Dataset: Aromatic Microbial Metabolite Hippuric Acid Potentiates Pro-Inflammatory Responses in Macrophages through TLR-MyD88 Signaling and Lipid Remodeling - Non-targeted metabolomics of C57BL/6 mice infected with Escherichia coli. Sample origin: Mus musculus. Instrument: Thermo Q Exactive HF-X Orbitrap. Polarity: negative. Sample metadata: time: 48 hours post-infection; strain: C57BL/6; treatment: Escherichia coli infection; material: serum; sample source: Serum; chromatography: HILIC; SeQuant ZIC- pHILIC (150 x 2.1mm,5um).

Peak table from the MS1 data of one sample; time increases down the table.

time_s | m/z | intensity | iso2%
1220 | 157.1233 | 1.9e6 | -
1220 | 115.0764 | 1.8e6 | -
1220 | 121.0294 | 1.6e6 | -
1220 | 112.9856 | 1.4e6 | -
1220 | 129.0920 | 8.0e5 | -
1223 | 91.0221 | 2.6e6 | -
1224 | 75.0087 | 1.2e6 | -
1224 | 96.9697 | 8.1e5 | -
1224 | 152.0353 | 3.9e5 | -
1225 | 138.0196 | 3.2e6 | -
1225 | 76.9700 | 4.5e5 | -
1225 | 128.0353 | 4.4e5 | -
1229 | 121.0294 | 1.6e6 | -
1229 | 85.9996 | 4.4e5 | -
1231 | 138.0196 | 3.1e6 | -
1231 | 91.0221 | 2.6e6 | -
1235 | 116.9285 | 2.4e6 | -
1236 | 172.9579 | 8.7e5 | -
1236 | 163.1129 | 7.5e5 | -
1237 | 115.0764 | 1.9e6 | -
1237 | 73.0295 | 8.4e5 | -
1238 | 85.0295 | 3.7e5 | -
1240 | 129.0921 | 8.7e5 | -
1240 | 89.0244 | 7.1e5 | -
1242 | 138.0196 | 3.3e6 | -
1242 | 91.0221 | 2.8e6 | -
1242 | 112.9856 | 1.7e6 | -
1243 | 121.0295 | 1.7e6 | -
1248 | 91.0221 | 2.7e6 | -
1248 | 112.9855 | 1.9e6 | -
1248 | 128.0353 | 4.6e5 | -
1250 | 163.1129 | 8.4e5 | -
1251 | 115.0764 | 2.0e6 | -
1251 | 85.9996 | 3.7e5 | -
1253 | 112.9856 | 1.9e6 | -
1253 | 85.0295 | 4.7e5 | -
1254 | 73.0295 | 8.2e5 | -
1255 | 91.0221 | 2.7e6 | -
1255 | 358.8805 | 1.7e5 | -
1257 | 129.0921 | 9.5e5 | -
1258 | 115.0764 | 2.0e6 | -
1258 | 89.0245 | 7.0e5 | -
1261 | 112.9856 | 2.1e6 | -
1262 | 91.0221 | 2.9e6 | -
1262 | 143.1077 | 2.7e6 | -
1262 | 84.0091 | 1.7e6 | -
1262 | 96.9697 | 8.2e5 | -
1262 | 169.0982 | 3.6e5 | -
1264 | 157.1234 | 2.0e6 | -
1264 | 121.0295 | 1.8e6 | -
1266 | 112.9856 | 2.3e6 | -
1266 | 171.1391 | 1.3e6 | -
1267 | 91.0221 | 2.8e6 | -
1267 | 163.1129 | 9.0e5 | -
1267 | 85.0295 | 5.0e5 | -
1270 | 112.9856 | 2.1e6 | -
1273 | 121.0294 | 1.8e6 | -
1273 | 73.0295 | 9.3e5 | -
1275 | 166.0543 | 2.8e6 | -
1275 | 112.9856 | 2.3e6 | -
1275 | 157.1233 | 2.1e6 | -
1275 | 76.9700 | 4.9e5 | -
1279 | 129.0921 | 9.5e5 | -
1280 | 75.0087 | 1.6e6 | -
1281 | 73.0295 | 9.7e5 | -
1282 | 121.0294 | 1.8e6 | -
1282 | 227.2018 | 1.4e6 | -
1282 | 171.1391 | 1.4e6 | -
1282 | 76.9700 | 4.8e5 | -
1282 | 95.9801 | 4.5e5 | -
1283 | 91.0221 | 2.9e6 | -
1285 | 135.9709 | 4.3e5 | -
1287 | 138.0196 | 3.2e6 | -
1287 | 76.9700 | 4.6e5 | -
1288 | 163.1128 | 9.6e5 | -
1288 | 154.0873 | 4.7e5 | -
1288 | 94.0379 | 3.6e5 | -
1289 | 115.0764 | 2.1e6 | -
1291 | 166.0543 | 2.9e6 | -
1292 | 116.9285 | 1.0e6 | -
1292 | 129.0920 | 9.3e5 | -
1294 | 112.9856 | 2.2e6 | -
1294 | 73.0295 | 9.6e5 | -
1294 | 213.0154 | 3.3e5 | -
1295 | 152.0353 | 3.6e5 | -
1296 | 138.0196 | 3.2e6 | -
1296 | 91.0221 | 2.9e6 | -
1296 | 115.0764 | 2.2e6 | -
1297 | 96.9697 | 7.2e5 | -
1299 | 112.9855 | 2.3e6 | -
1299 | 76.9700 | 4.6e5 | -
1300 | 219.1755 | 3.5e6 | -
1300 | 115.0764 | 2.1e6 | -
1300 | 163.1128 | 9.0e5 | -
1303 | 172.9578 | 5.7e5 | -
1306 | 143.1077 | 2.8e6 | -
1309 | 75.0087 | 1.9e6 | -
1311 | 154.0873 | 4.6e5 | -
1312 | 91.0221 | 2.9e6 | -
1312 | 121.0294 | 1.9e6 | -
1312 | 73.0295 | 9.8e5 | -
1312 | 163.1128 | 8.3e5 | -
1312 | 76.9700 | 4.7e5 | -
1313 | 89.0244 | 8.6e5 | -
1313 | 85.0295 | 6.3e5 | -
1320 | 73.0295 | 1.1e6 | -
1320 | 163.1129 | 8.1e5 | -
1320 | 103.9989 | 3.4e5 | -
1321 | 169.0982 | 6.3e5 | -
1324 | 121.0295 | 1.9e6 | -
1325 | 116.9285 | 8.3e5 | -
1327 | 101.0608 | 1.9e6 | -
1327 | 172.9579 | 6.9e5 | -
1329 | 152.0353 | 3.9e5 | -
1330 | 166.0543 | 3.6e6 | -
1330 | 115.0764 | 2.1e6 | -
1332 | 138.0196 | 3.3e6 | -
1332 | 91.0221 | 2.9e6 | -
1332 | 143.1077 | 2.7e6 | -
1332 | 87.0451 | 1.7e6 | -
1332 | 129.0921 | 9.4e5 | -
1332 | 172.9579 | 7.3e5 | -
1333 | 112.9856 | 2.4e6 | -
1335 | 157.1234 | 2.2e6 | -
1335 | 89.0244 | 8.8e5 | -
1338 | 129.0921 | 9.6e5 | -
1340 | 112.9856 | 2.3e6 | -
1341 | 163.1129 | 8.3e5 | -
1342 | 172.9579 | 6.7e5 | -
1344 | 91.0221 | 2.8e6 | -
1344 | 116.9285 | 8.2e5 | -
1347 | 143.1077 | 2.8e6 | -
1349 | 91.0221 | 2.7e6 | -
1349 | 121.0294 | 1.9e6 | -
1350 | 129.0920 | 9.4e5 | -
1350 | 172.9579 | 7.7e5 | -
1353 | 172.9578 | 7.0e5 | -
1356 | 121.0294 | 1.9e6 | -
1357 | 115.0764 | 2.1e6 | -
1358 | 76.9700 | 4.1e5 | -
1359 | 135.9709 | 4.8e5 | -
1359 | 152.0353 | 3.7e5 | -
1360 | 112.9856 | 2.3e6 | -
1360 | 171.1391 | 1.4e6 | -
1360 | 163.1128 | 8.6e5 | -
1362 | 91.0221 | 2.4e6 | -
1364 | 129.0921 | 9.9e5 | -
1365 | 115.0764 | 2.2e6 | -
1365 | 121.0294 | 1.9e6 | -
1365 | 73.0295 | 1.0e6 | -
1365 | 116.9285 | 7.4e5 | -
1366 | 75.0087 | 1.9e6 | -
1366 | 163.1129 | 8.1e5 | -
1368 | 112.9856 | 2.4e6 | -
1371 | 76.9700 | 4.7e5 | -
1372 | 157.1234 | 2.2e6 | -
1374 | 138.0196 | 3.1e6 | -
1374 | 115.0764 | 2.1e6 | -
1374 | 129.0921 | 1.0e6 | -
1375 | 163.1129 | 9.0e5 | -
1375 | 85.9996 | 3.8e5 | -
1378 | 154.0873 | 4.6e5 | -
1379 | 112.9856 | 2.4e6 | -
1379 | 157.1233 | 2.3e6 | -
1379 | 121.0294 | 2.1e6 | -
1379 | 227.2018 | 1.5e6 | -
1385 | 129.0920 | 9.7e5 | -
1386 | 157.1233 | 2.3e6 | -
1386 | 87.0451 | 1.7e6 | -
1386 | 73.0295 | 1.0e6 | -
1386 | 166.9937 | 6.2e5 | -
1388 | 96.9697 | 6.4e5 | -
1388 | 128.0353 | 4.1e5 | -
1392 | 172.9578 | 5.9e5 | -
1392 | 135.9709 | 4.6e5 | -
1393 | 171.1391 | 1.5e6 | -
1393 | 116.9285 | 7.2e5 | -
1393 | 213.0154 | 3.7e5 | -
1394 | 112.9856 | 2.6e6 | -
1394 | 76.9700 | 4.6e5 | -
1396 | 227.2018 | 1.5e6 | -
1397 | 73.0295 | 9.7e5 | -
1397 | 154.0873 | 4.6e5 | -
1398 | 143.1077 | 2.7e6 | -
1398 | 91.0221 | 2.6e6 | -
1398 | 129.0921 | 9.8e5 | -
1398 | 172.9579 | 5.7e5 | -
1400 | 112.9856 | 2.5e6 | -
1400 | 121.0294 | 1.9e6 | -
1402 | 73.0295 | 8.8e5 | -
1403 | 115.0764 | 2.0e6 | -
1403 | 85.0295 | 7.1e5 | -
1404 | 157.1234 | 2.3e6 | -
1404 | 76.9700 | 4.8e5 | -
1405 | 73.0295 | 9.0e5 | -
1408 | 76.9700 | 4.7e5 | -
1411 | 170.9969 | 5.4e5 | -
1412 | 115.0764 | 2.1e6 | -
1412 | 73.0295 | 9.7e5 | -
1415 | 157.1233 | 2.3e6 | -
1415 | 129.0920 | 9.9e5 | -
1415 | 163.1128 | 8.5e5 | -
1415 | 172.9578 | 5.0e5 | -
1415 | 128.0352 | 4.7e5 | -
1416 | 143.1077 | 2.6e6 | -
1416 | 91.0221 | 2.6e6 | -
1416 | 121.0294 | 2.0e6 | -
1416 | 227.2018 | 1.5e6 | -
1420 | 112.9856 | 2.6e6 | -
1420 | 121.0294 | 2.0e6 | -
1420 | 75.0087 | 1.9e6 | -
1420 | 171.1391 | 1.5e6 | -
1420 | 89.0244 | 9.5e5 | -
1420 | 96.9697 | 6.3e5 | -
1421 | 157.1233 | 2.3e6 | -
1421 | 115.0764 | 2.1e6 | -
1424 | 85.0295 | 7.1e5 | -
1424 | 135.9709 | 5.0e5 | -
1425 | 163.1128 | 8.6e5 | -
1425 | 170.9969 | 5.4e5 | -
1427 | 73.0295 | 9.8e5 | -
1429 | 76.9700 | 4.9e5 | -
1434 | 91.0221 | 2.7e6 | -
1434 | 112.9856 | 2.5e6 | -
1434 | 171.1390 | 1.6e6 | -
1434 | 129.0920 | 1.0e6 | -
1435 | 138.0196 | 2.9e6 | -
1435 | 143.1077 | 2.6e6 | -
1435 | 157.1233 | 2.4e6 | -
1435 | 115.0764 | 2.2e6 | -
1435 | 121.0294 | 2.0e6 | -
1435 | 213.0154 | 3.8e5 | -
1439 | 112.9856 | 2.6e6 | -
1439 | 95.9801 | 4.4e5 | -
1440 | 163.1129 | 8.7e5 | -
1441 | 76.9700 | 5.0e5 | -
1442 | 73.0295 | 9.8e5 | -
1442 | 172.9578 | 5.2e5 | -
1443 | 213.0154 | 3.6e5 | -
1447 | 73.0295 | 1.0e6 | -
1447 | 163.1129 | 8.8e5 | -
1449 | 138.0196 | 3.0e6 | -
1449 | 157.1234 | 2.5e6 | -
1449 | 75.0087 | 2.0e6 | -
1450 | 115.0764 | 2.1e6 | -
1450 | 87.0451 | 1.7e6 | -
1451 | 112.9856 | 2.6e6 | -
1451 | 213.0154 | 4.1e5 | -
1452 | 116.9285 | 5.5e5 | -
1455 | 143.1077 | 2.6e6 | -
1457 | 76.9700 | 4.9e5 | -
1457 | 135.9709 | 4.5e5 | -
1458 | 115.0764 | 2.1e6 | -
1458 | 213.0154 | 3.4e5 | -
1460 | 116.9285 | 5.9e5 | -
1463 | 213.0154 | 3.6e5 | -
1464 | 163.1129 | 8.8e5 | -
1465 | 112.9856 | 2.7e6 | -
1465 | 115.0764 | 2.0e6 | -
1465 | 116.9285 | 5.9e5 | -
1465 | 76.9700 | 5.4e5 | -
1465 | 95.9801 | 4.6e5 | -
1469 | 121.0294 | 2.0e6 | -
1471 | 143.1077 | 2.6e6 | -
1471 | 76.9700 | 5.3e5 | -
1472 | 213.0154 | 4.4e5 | -
1473 | 115.0764 | 2.2e6 | -
1473 | 73.0295 | 1.0e6 | -
1473 | 154.0873 | 5.4e5 | -
1474 | 94.9794 | 1.6e5 | -
1475 | 75.0087 | 1.9e6 | -
1475 | 170.9969 | 7.4e5 | -
1477 | 129.0921 | 9.9e5 | -
1477 | 163.1129 | 8.8e5 | -
1479 | 227.2018 | 1.6e6 | -
1479 | 73.0295 | 1.0e6 | -
1480 | 143.1077 | 2.5e6 | -
1481 | 112.9856 | 2.8e6 | -
1482 | 163.1129 | 8.9e5 | -
1485 | 143.1077 | 2.7e6 | -
1485 | 75.0087 | 1.9e6 | -
1485 | 170.9969 | 8.1e5 | -
1485 | 76.9700 | 5.3e5 | -
1488 | 121.0294 | 2.1e6 | -
1488 | 116.9285 | 6.1e5 | -
1489 | 85.0295 | 7.2e5 | -
1494 | 163.1129 | 9.1e5 | -
1495 | 171.1391 | 1.6e6 | -
1496 | 91.0221 | 2.5e6 | -
1496 | 87.0451 | 1.7e6 | -
1496 | 169.0982 | 9.6e5 | -
1496 | 170.9969 | 8.1e5 | -
1497 | 172.9579 | 5.5e5 | -
1497 | 135.9709 | 5.2e5 | -
1498 | 115.0764 | 2.1e6 | -
1498 | 76.9700 | 5.6e5 | -
1500 | 157.1234 | 2.4e6 | -
1500 | 154.0873 | 5.2e5 | -
1504 | 143.1077 | 2.7e6 | -
1504 | 157.1234 | 2.5e6 | -
1504 | 115.0764 | 2.1e6 | -
1506 | 112.9855 | 2.5e6 | -
1506 | 129.0920 | 9.8e5 | -
1506 | 154.0873 | 4.5e5 | -
1508 | 121.0294 | 2.1e6 | -
1508 | 163.1129 | 9.5e5 | -
1508 | 76.9700 | 4.9e5 | -
1508 | 213.0154 | 3.9e5 | -
1508 | 94.9816 | 1.9e5 | -
1512 | 143.1077 | 2.7e6 | -
1512 | 170.9969 | 8.2e5 | -
1513 | 154.0873 | 5.2e5 | -
1514 | 115.0764 | 2.1e6 | -
1514 | 73.0295 | 1.1e6 | -
1516 | 76.9700 | 5.6e5 | -
1516 | 135.9709 | 5.1e5 | -
1517 | 163.1129 | 9.3e5 | -
1519 | 112.9856 | 2.8e6 | -
1519 | 116.9285 | 5.6e5 | -
1519 | 95.9801 | 4.7e5 | -
1520 | 171.1391 | 1.6e6 | -
1521 | 73.0295 | 9.1e5 | -
1521 | 213.0154 | 3.9e5 | -
1526 | 138.0196 | 2.8e6 | -
1526 | 116.9285 | 6.0e5 | -
1527 | 143.1077 | 2.5e6 | -
1527 | 73.0295 | 9.6e5 | -
1527 | 76.9700 | 5.4e5 | -
1532 | 112.9856 | 2.8e6 | -
1532 | 115.0764 | 2.1e6 | -
1532 | 121.0295 | 2.0e6 | -
1532 | 75.0087 | 1.9e6 | -
1533 | 129.0921 | 1.0e6 | -
1533 | 73.0295 | 1.0e6 | -
1534 | 163.1129 | 9.0e5 | -
1537 | 171.1391 | 1.6e6 | -
1541 | 157.1234 | 2.4e6 | -
1541 | 75.0087 | 1.9e6 | -
1545 | 213.0154 | 3.7e5 | -
1548 | 73.0295 | 1.0e6 | -
1548 | 89.0244 | 9.9e5 | -
1548 | 76.9700 | 5.4e5 | -
1549 | 138.0196 | 2.9e6 | -
1549 | 112.9856 | 2.8e6 | -
1553 | 112.9856 | 2.8e6 | -
1553 | 75.0087 | 2.0e6 | -
1553 | 76.9700 | 5.7e5 | -
1553 | 135.9709 | 4.9e5 | -
1555 | 91.0221 | 2.4e6 | -
1555 | 163.1129 | 9.2e5 | -
